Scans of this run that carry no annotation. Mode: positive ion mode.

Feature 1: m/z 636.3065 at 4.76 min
219.166   9; 219.181   23; 373.274   15; 509.176   4; 509.190   13;
565.248   14; 589.302   19; 601.453   10; 601.475   36; 619.478   28;
619.499   5; 621.286   28; 621.314   100

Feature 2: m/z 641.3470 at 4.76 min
223.052   1; 224.056   1; 272.209   2; 273.214   1; 279.114   1;
280.118   2; 281.123   2; 336.181   2; 337.184   2; 338.190   1;
454.127   2; 455.131   4; 456.134   3; 510.189   4; 511.193   13;
512.197   17; 567.255   7; 568.259   18; 622.335   1; 623.320   9;
624.321   100; 641.347   20

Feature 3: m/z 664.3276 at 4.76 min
184.068   17; 336.177   7; 355.257   21; 453.143   13; 454.131   10;
509.189   14; 510.181   22; 510.213   17; 511.179   3; 566.268   31;
617.195   6; 621.315   100; 622.300   95; 622.339   18; 623.303   55;
623.347   12; 629.539   6; 664.333   30

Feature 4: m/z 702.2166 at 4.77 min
147.065   2; 207.029   2; 223.062   11; 267.003   6; 281.050   14;
297.083   8; 315.093   3; 341.018   19; 355.072   37; 371.102   45;
415.051   2; 429.089   31; 445.119   28; 463.131   3; 519.142   2;
643.291   46; 644.278   4; 644.303   7; 667.142   3; 667.191   7;
685.192   3; 702.212   100

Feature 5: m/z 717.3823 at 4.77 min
97.076   33; 97.107   1; 184.071   5; 565.246   2; 566.301   2;
616.180   22; 621.327   3; 622.317   5; 699.451   1; 717.380   100

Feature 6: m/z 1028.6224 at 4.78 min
335.178   1; 391.287   3; 509.186   4; 565.249   8; 621.312   100;
638.340   42; 1028.618   16

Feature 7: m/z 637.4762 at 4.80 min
215.141   1; 223.052   3; 271.207   3; 279.116   3; 335.178   5;
397.063   1; 453.123   6; 509.188   26; 565.248   23; 620.492   5;
621.313   100

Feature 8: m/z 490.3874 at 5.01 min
58.067   1; 59.060   1; 83.089   2; 88.106   3; 100.111   39;
102.133   1; 212.990   2; 377.201   1; 391.283   9; 391.366   1;
432.331   1; 455.360   6; 473.289   1; 490.389   100

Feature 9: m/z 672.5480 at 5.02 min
119.089   4; 253.192   15; 271.205   10; 307.239   10; 325.251   12;
335.233   19; 335.262   5; 353.247   58; 371.258   91; 389.268   69;
394.302   9; 396.292   5; 414.300   12; 414.326   7; 432.308   100;
614.186   15; 627.424   6; 637.508   9; 637.528   18; 655.314   8;
655.482   26; 655.549   18

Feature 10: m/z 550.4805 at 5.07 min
59.061   1; 88.112   32; 147.118   1; 281.239   2; 317.111   2;
318.101   10; 319.201   13; 377.113   3; 381.120   3; 383.361   3;
413.255   2; 437.183   11; 438.193   15; 490.262   21; 492.388   5;
494.252   37; 509.310   1; 515.290   3; 515.326   4; 533.387   5;
533.445   10; 550.482   100

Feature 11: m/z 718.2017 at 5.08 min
184.073   3; 557.158   2; 616.179   100; 617.187   4; 718.205   24

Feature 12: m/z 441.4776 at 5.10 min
59.063   16; 59.068   7; 88.112   100; 163.127   11; 198.990   10;
203.064   9; 203.102   7; 315.153   9; 383.311   86; 441.479   89

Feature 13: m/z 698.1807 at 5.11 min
498.148   1; 514.465   3; 515.467   6; 519.378   2; 521.143   11;
535.149   2; 552.166   1; 579.145   2; 592.144   1; 594.166   15;
636.135   2; 638.156   100; 638.436   3; 639.456   11; 656.175   13;
657.293   3; 657.331   1; 657.343   1; 698.176   61

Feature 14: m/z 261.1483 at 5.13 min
98.974   100; 99.977   46; 123.079   17; 140.003   9; 141.003   36;
159.032   52; 160.033   19; 220.060   53; 226.185   23

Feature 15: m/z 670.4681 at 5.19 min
119.085   14; 135.078   2; 239.237   11; 367.291   2; 373.346   1;
385.294   31; 439.143   1; 501.360   13; 517.360   2; 519.368   50;
533.346   1; 617.200   1; 629.327   1; 635.453   1; 653.454   100;
670.477   95

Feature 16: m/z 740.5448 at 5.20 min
59.061   1; 88.111   5; 177.105   1; 184.072   6; 349.315   1;
350.341   17; 359.258   1; 413.260   3; 414.271   3; 616.204   1;
636.171   3; 638.168   4; 722.506   1; 722.535   2; 723.411   1;
723.432   1; 723.576   1; 738.152   2; 740.538   100

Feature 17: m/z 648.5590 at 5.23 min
159.116   2; 319.239   3; 337.253   12; 343.265   2; 355.263   72;
373.274   87; 391.284   100; 613.516   4; 631.531   14; 648.555   56

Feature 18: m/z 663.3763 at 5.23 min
59.062   4; 88.109   1; 273.115   1; 301.140   3; 303.159   1;
385.233   1; 385.302   1; 385.321   3; 400.987   2; 413.263   1;
413.283   1; 495.263   5; 495.296   2; 526.289   2; 551.334   8;
607.380   8; 618.200   3; 646.353   3; 646.504   3; 663.370   100

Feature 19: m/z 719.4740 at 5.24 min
184.073   7; 203.138   1; 219.173   36; 301.140   2; 329.156   1;
441.298   9; 496.283   5; 616.177   15; 617.178   100; 618.182   3;
646.378   2; 659.513   2; 660.132   1; 702.450   38; 719.476   44

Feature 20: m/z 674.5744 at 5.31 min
187.145   1; 283.241   1; 295.215   1; 309.245   4; 309.258   3;
319.244   3; 337.245   3; 337.258   6; 355.260   54; 373.274   67;
391.285   87; 555.162   2; 557.159   5; 614.185   90; 615.167   3;
616.134   2; 616.180   100; 639.498   3; 639.525   4; 657.483   2;
657.545   19; 674.569   70

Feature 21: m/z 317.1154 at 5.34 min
59.062   1; 84.077   1; 86.100   1; 102.089   3; 128.952   7;
194.957   3; 210.991   10; 244.065   4; 256.957   15; 256.968   8;
258.248   5; 264.242   1; 300.168   4; 300.218   6; 300.262   10;
317.112   100

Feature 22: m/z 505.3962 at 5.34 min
59.062   25; 115.083   12; 139.072   1; 151.077   3; 175.143   3;
391.296   7; 392.298   24; 399.363   5; 445.368   29; 505.399   100

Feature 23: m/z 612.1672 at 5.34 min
59.063   1; 207.031   12; 221.083   1; 223.064   30; 225.034   1;
265.019   6; 267.000   8; 281.050   79; 282.059   1; 297.082   57;
299.065   10; 355.072   74; 357.070   3; 371.087   2; 371.108   8;
373.082   8; 577.207   5; 595.139   32; 595.169   8; 595.331   6;
612.163   100

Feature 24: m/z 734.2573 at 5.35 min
616.177   100; 638.164   5; 674.227   22; 734.248   15

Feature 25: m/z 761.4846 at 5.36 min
163.111   4; 179.108   2; 184.072   6; 219.172   100; 312.264   2;
314.283   1; 470.223   1; 520.195   1; 526.291   3; 549.483   3;
550.493   26; 568.499   2; 576.251   1; 614.166   1; 614.196   2;
620.468   4; 631.350   1; 632.332   29; 688.400   39; 701.506   1;
703.586   2; 744.459   22

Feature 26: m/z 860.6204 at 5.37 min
59.062   7; 184.073   2; 262.253   10; 313.274   8; 314.275   4;
413.269   4; 469.342   2; 500.471   3; 500.494   3; 518.492   39;
536.500   8; 599.503   18; 600.508   100; 649.537   2; 675.529   5;
680.543   16; 680.570   3; 698.549   8; 800.515   3; 802.546   12;
816.513   3; 842.609   56

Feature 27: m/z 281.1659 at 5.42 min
57.074   1; 58.074   1; 93.033   1; 94.037   1; 121.027   3;
122.030   4; 123.032   2; 149.022   56; 150.025   79; 151.027   100;
198.094   1; 205.084   4; 206.091   9; 207.090   17; 239.129   1;
281.164   29

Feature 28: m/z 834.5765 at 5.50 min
184.071   1; 293.224   1; 311.236   3; 313.272   17; 385.274   2;
427.381   2; 444.398   1; 469.360   1; 489.310   2; 561.312   1;
623.502   1; 641.514   7; 649.519   21; 752.502   1; 752.534   1;
774.514   1; 776.574   1; 799.510   1; 817.490   1; 817.544   1;
831.865   1; 834.565   100

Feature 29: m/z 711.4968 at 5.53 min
59.062   5; 528.476   50; 652.468   100

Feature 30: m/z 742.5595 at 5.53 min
149.024   6; 165.095   1; 184.074   10; 205.087   9; 279.161   45;
296.179   3; 296.191   1; 352.356   5; 428.001   1; 429.373   48;
447.362   10; 464.420   6; 521.130   1; 559.497   3; 594.167   1;
638.153   7; 656.171   1; 683.469   1; 683.487   1; 725.525   2;
740.191   1; 742.551   100

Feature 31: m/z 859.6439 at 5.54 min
301.147   1; 413.268   100; 469.365   18; 777.528   1; 859.643   60

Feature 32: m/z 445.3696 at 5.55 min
57.072   2; 137.059   3; 139.073   7; 139.112   5; 149.137   2;
151.071   3; 165.089   3; 185.117   31; 186.118   21; 203.126   4;
217.117   3; 287.191   2; 289.285   4; 298.247   8; 307.295   8;
315.260   6; 316.260   9; 403.365   3; 417.364   2; 427.356   6;
428.383   52; 445.369   100

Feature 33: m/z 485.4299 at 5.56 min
59.063   27; 137.099   1; 173.058   1; 313.286   2; 467.350   12;
467.457   1; 467.475   1; 485.432   100

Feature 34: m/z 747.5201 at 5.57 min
184.070   9; 301.140   100; 469.362   70; 575.495   9; 575.528   2;
689.562   28; 747.516   78

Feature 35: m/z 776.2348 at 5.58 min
184.071   4; 223.063   4; 266.998   3; 281.049   8; 297.081   3;
341.017   8; 355.069   21; 371.102   28; 389.109   3; 415.041   2;
429.089   14; 445.119   15; 503.112   10; 519.136   4; 571.476   3;
593.452   30; 616.166   2; 717.446   25; 730.544   12; 731.540   1;
741.198   12; 776.232   100

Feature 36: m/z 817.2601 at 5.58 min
59.062   9; 179.106   16; 184.072   17; 219.173   32; 220.178   5;
470.230   6; 491.273   4; 582.349   5; 632.332   3; 644.461   4;
688.380   3; 730.535   31; 730.571   4; 744.458   5; 800.517   21;
800.557   5; 804.543   5; 805.546   15; 805.598   3; 806.570   22;
807.551   4; 817.255   100

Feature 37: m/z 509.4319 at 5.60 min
59.062   29; 105.028   1; 119.027   8; 163.078   1; 165.087   2;
195.090   1; 231.062   1; 233.149   2; 261.181   1; 265.172   1;
265.186   1; 275.207   1; 301.141   6; 321.240   2; 373.316   2;
391.286   3; 391.306   1; 409.328   5; 451.374   20; 465.169   1;
491.494   3; 509.430   100

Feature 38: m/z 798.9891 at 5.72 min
60.085   7; 113.130   7; 124.999   10; 149.022   15; 184.077   73;
219.180   7; 279.159   22; 391.277   100; 391.297   38; 496.342   25;
756.572   6; 758.566   12; 778.574   37; 780.543   25; 781.596   25

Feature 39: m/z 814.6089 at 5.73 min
184.073   11; 756.555   100; 814.608   21

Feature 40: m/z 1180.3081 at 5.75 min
595.474   3; 643.482   1; 693.479   2; 719.448   4; 719.482   3;
743.457   5; 756.562   7; 767.451   2; 767.477   2; 778.540   80;
779.513   2; 779.556   6; 780.560   4; 787.525   3; 788.029   9;
788.527   12; 802.539   38; 803.532   3; 804.553   8; 826.535   37;
827.548   7; 1180.316   100

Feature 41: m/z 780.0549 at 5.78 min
125.000   2; 146.982   1; 184.073   100; 574.492   2; 595.468   2;
596.475   8; 597.481   3; 719.464   2; 720.468   10; 721.470   4;
756.552   5; 757.560   4; 778.070   5; 778.538   6; 780.049   3

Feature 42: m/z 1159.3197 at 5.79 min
184.071   7; 719.440   5; 725.554   9; 756.560   100; 757.556   30;
758.558   6; 759.577   4; 767.554   7; 778.537   95; 779.534   24;
780.547   15; 780.587   5; 781.544   4; 781.573   5; 782.574   6;
802.547   4; 803.536   7; 804.564   5; 805.572   4; 806.564   9;
852.519   5; 1159.328   69

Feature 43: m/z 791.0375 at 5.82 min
146.981   3; 184.072   30; 595.473   11; 596.470   6; 619.467   16;
620.462   10; 703.575   48; 704.568   3; 719.470   14; 720.468   11;
726.548   3; 743.465   14; 744.465   11; 756.557   16; 757.555   19;
758.562   10; 760.027   5; 761.022   3; 778.538   100; 779.539   76;
780.553   22; 791.040   68

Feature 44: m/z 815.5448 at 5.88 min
184.073   16; 185.075   2; 674.516   2; 756.556   8; 757.559   100;
769.481   1; 801.542   2; 802.539   7; 806.571   43; 807.573   39;
808.575   2; 815.541   13

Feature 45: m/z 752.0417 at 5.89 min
146.983   3; 184.072   30; 185.066   2; 542.496   5; 569.465   2;
573.497   4; 595.449   1; 595.483   6; 666.481   28; 666.515   1;
703.579   44; 704.552   11; 704.585   21; 719.446   4; 719.457   2;
719.474   10; 723.272   1; 725.556   100; 726.550   5; 726.615   2;
728.499   2; 752.042   47

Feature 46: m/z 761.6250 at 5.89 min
184.073   21; 703.576   100; 761.615   25

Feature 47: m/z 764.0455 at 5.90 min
184.073   92; 185.076   7; 542.493   12; 579.523   6; 579.547   6;
617.170   7; 619.457   9; 619.484   6; 622.491   24; 623.500   16;
666.481   27; 703.573   97; 704.578   100; 705.577   75; 706.538   42;
706.581   12; 725.564   100; 726.565   14; 734.035   6; 734.060   5;
743.458   17; 764.048   61

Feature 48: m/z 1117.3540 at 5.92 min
184.072   5; 543.478   2; 621.480   3; 666.479   7; 667.490   5;
703.577   35; 704.592   4; 725.557   85; 726.558   41; 727.563   12;
747.463   2; 783.556   3; 783.614   4; 804.546   17; 805.545   8;
805.583   5; 806.559   5; 806.592   7; 826.579   1; 828.548   14;
829.541   6; 1117.344   100

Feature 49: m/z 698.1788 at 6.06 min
521.143   12; 594.169   17; 638.159   100; 656.172   13; 681.436   1;
681.474   2; 698.184   54

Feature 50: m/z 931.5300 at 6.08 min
184.075   2; 342.306   1; 367.315   2; 645.501   1; 652.447   1;
653.553   15; 654.557   100; 806.538   2; 806.589   2; 826.545   1;
828.540   2; 829.546   1; 830.506   1; 830.558   1; 914.588   17;
914.644   4; 931.535   12

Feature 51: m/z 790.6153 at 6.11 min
184.072   20; 369.351   19; 386.382   1; 404.390   9; 649.517   13;
732.553   100; 756.558   2

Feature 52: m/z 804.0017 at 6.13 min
184.074   96; 185.078   11; 219.174   12; 220.178   16; 621.466   5;
621.501   10; 745.487   11; 780.617   11; 782.558   47; 782.588   30;
783.542   6; 783.573   100; 783.639   3; 784.582   53; 784.626   23;
786.547   11

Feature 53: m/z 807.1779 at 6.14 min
60.083   1; 86.097   5; 125.000   11; 166.063   2; 184.073   100;
184.857   3; 184.962   4; 185.075   17; 478.330   1; 496.341   4;
497.346   1; 550.332   2; 623.503   1; 804.001   5; 805.002   8

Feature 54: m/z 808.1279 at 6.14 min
86.097   4; 125.000   8; 166.063   1; 184.073   100; 185.075   34;
186.077   7; 496.337   1; 497.344   2; 805.001   4; 805.997   4;
806.590   1

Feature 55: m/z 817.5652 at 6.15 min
184.073   18; 623.501   2; 624.509   1; 628.544   1; 645.487   14;
646.488   2; 759.577   6; 769.479   17; 770.483   2; 806.571   100;
807.575   16; 808.581   3; 809.586   3; 810.585   2

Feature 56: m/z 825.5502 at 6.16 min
184.073   1; 419.268   1; 478.265   1; 478.330   10; 479.337   1;
514.292   1; 550.258   1; 550.329   10; 551.330   1; 569.315   1;
623.501   4; 661.431   1; 697.425   4; 697.921   1; 712.276   1;
785.454   2; 806.575   4; 825.546   100

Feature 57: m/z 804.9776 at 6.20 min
146.981   6; 184.073   19; 313.273   3; 599.506   10; 600.506   3;
621.487   100; 622.490   30; 717.591   7; 745.479   90; 746.481   38;
758.573   19; 759.574   22; 760.579   7; 782.572   13; 783.583   10;
784.577   11; 785.581   5; 801.984   2

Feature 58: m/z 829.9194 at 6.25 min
184.072   100; 465.349   3; 599.525   3; 621.480   3; 624.506   4;
645.469   3; 646.488   17; 647.486   3; 647.512   6; 671.506   3;
770.471   15; 770.523   4; 782.574   24; 783.562   4; 784.571   9;
784.601   3; 804.535   4; 804.560   13; 805.582   6; 808.585   5;
808.598   3; 809.598   8

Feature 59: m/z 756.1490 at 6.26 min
86.094   3; 184.073   100; 185.078   9; 575.491   5

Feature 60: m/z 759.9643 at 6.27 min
86.097   5; 124.999   11; 166.062   2; 184.072   100; 184.856   3;
184.962   6; 185.075   38; 186.076   2; 496.340   3; 497.343   4;
503.333   2; 576.507   2; 757.154   16

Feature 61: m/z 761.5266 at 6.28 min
124.999   3; 184.072   100; 185.075   52; 186.077   40; 187.080   6;
759.148   7

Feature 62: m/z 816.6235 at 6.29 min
184.073   12; 758.571   100; 808.590   1; 816.620   22

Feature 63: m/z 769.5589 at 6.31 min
146.980   1; 184.073   19; 194.058   4; 575.505   3; 576.507   3;
597.484   10; 600.507   3; 628.537   1; 721.483   11; 758.570   100;
759.577   7; 760.584   2; 761.582   2; 769.563   73

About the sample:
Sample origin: Mus musculus
Sample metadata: material: plasma; treatment: high-fat diet plus streptozotocin, diet reversed to control; strain: C57BL/6; time: 24 weeks of age
Project: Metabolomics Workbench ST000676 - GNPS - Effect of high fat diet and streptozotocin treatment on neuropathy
